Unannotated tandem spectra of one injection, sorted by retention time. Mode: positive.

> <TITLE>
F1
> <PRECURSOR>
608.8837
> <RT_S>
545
175.070: 86
200.951: 999
226.947: 103
227.946: 92
279.276: 110
306.949: 86
333.247: 103
336.922: 267
372.237: 88
429.207: 134
435.345: 95
446.904: 86
474.988: 101
501.757: 110
514.895: 92
542.343: 86
606.418: 99
607.227: 86

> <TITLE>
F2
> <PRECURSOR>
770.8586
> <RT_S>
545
217.158: 139
226.950: 999
285.184: 156
294.937: 253
362.924: 497
386.967: 154
429.214: 275
430.911: 492
432.922: 141
435.338: 168
498.899: 136
500.955: 144
511.919: 154
557.872: 136
605.370: 136
713.333: 134
767.502: 283
768.451: 146

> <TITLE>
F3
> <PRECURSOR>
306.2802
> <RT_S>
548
107.046: 79
108.040: 216
109.052: 96
110.057: 220
111.061: 87
120.090: 102
135.096: 115
136.078: 72
159.014: 100
212.271: 79
274.139: 113
276.227: 98
276.274: 83
278.283: 192
288.268: 89
306.277: 999

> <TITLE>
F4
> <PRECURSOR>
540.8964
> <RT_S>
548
158.954: 123
158.977: 155
163.141: 125
200.954: 999
201.955: 137
231.143: 115
253.243: 133
254.289: 110
262.114: 130
321.184: 118
429.225: 108
430.203: 108
475.419: 118
495.337: 128
516.053: 108
538.278: 135
538.606: 165
538.731: 108

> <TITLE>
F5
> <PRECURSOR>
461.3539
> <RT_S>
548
106.949: 127
107.966: 127
144.084: 119
159.117: 113
162.941: 173
216.915: 136
248.163: 175
250.167: 167
257.121: 156
293.165: 161
350.125: 122
355.253: 184
361.867: 147
376.223: 113
393.289: 127
442.299: 147
459.341: 116
461.353: 999

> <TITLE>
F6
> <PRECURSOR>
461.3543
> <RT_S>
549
97.102: 115
120.990: 92
158.957: 99
189.111: 68
224.953: 87
225.087: 77
247.164: 63
255.048: 68
257.163: 112
291.155: 107
329.246: 69
403.306: 64
412.378: 82
413.211: 84
445.339: 81
458.476: 165
459.315: 79
461.352: 999

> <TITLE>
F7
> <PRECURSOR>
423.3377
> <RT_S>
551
119.086: 145
142.067: 111
158.960: 89
174.947: 111
183.113: 101
186.017: 99
187.009: 140
237.063: 99
324.316: 123
361.185: 80
363.276: 80
381.273: 48
385.837: 87
419.227: 55
421.235: 106
421.263: 63
423.338: 999

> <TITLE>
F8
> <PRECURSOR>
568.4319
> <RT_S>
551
119.083: 169
120.092: 150
121.096: 171
133.102: 222
145.100: 175
157.097: 158
158.963: 192
159.114: 149
171.116: 166
175.147: 185
185.134: 169
199.146: 152
201.163: 181
209.131: 189
226.950: 999
239.182: 158
476.361: 258
568.430: 146

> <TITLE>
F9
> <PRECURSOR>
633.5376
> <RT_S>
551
90.979: 61
153.038: 57
158.960: 121
226.873: 61
226.951: 697
227.958: 126
268.076: 67
294.929: 60
295.965: 84
327.226: 56
328.261: 999
329.261: 170
358.207: 59
359.263: 56
362.932: 78
369.298: 56
432.944: 57
461.360: 98

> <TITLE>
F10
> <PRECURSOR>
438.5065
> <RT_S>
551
108.042: 36
109.104: 33
120.081: 76
133.102: 44
135.056: 33
148.079: 30
162.120: 35
174.132: 31
179.154: 30
186.223: 46
190.163: 35
218.186: 32
270.313: 44
411.373: 176
412.379: 55
413.319: 32
419.231: 35
438.504: 999

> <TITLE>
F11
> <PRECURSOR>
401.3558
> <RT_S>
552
105.068: 94
113.100: 98
119.933: 95
124.114: 92
129.986: 170
131.083: 89
146.104: 79
175.147: 94
176.112: 84
180.169: 95
202.943: 101
229.159: 89
257.188: 97
295.329: 86
373.271: 100
373.358: 999
374.359: 395
375.367: 120

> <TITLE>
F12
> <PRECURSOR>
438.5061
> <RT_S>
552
109.109: 60
134.096: 41
148.074: 45
214.250: 33
216.250: 63
234.227: 36
251.059: 43
270.319: 32
287.258: 32
302.285: 49
324.302: 32
365.324: 39
368.213: 43
375.265: 37
411.373: 129
412.364: 40
433.068: 42
438.504: 999

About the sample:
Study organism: Scleractinia
Acquired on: maXis
Preparation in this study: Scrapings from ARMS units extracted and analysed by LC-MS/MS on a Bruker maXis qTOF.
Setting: coral reef with pH gradient, Papua New Guinea
Method: maXis qTOF LC-MS
Material: ARMS unit scrapings
Dataset: Papua New Guinea pH gradient ARMS
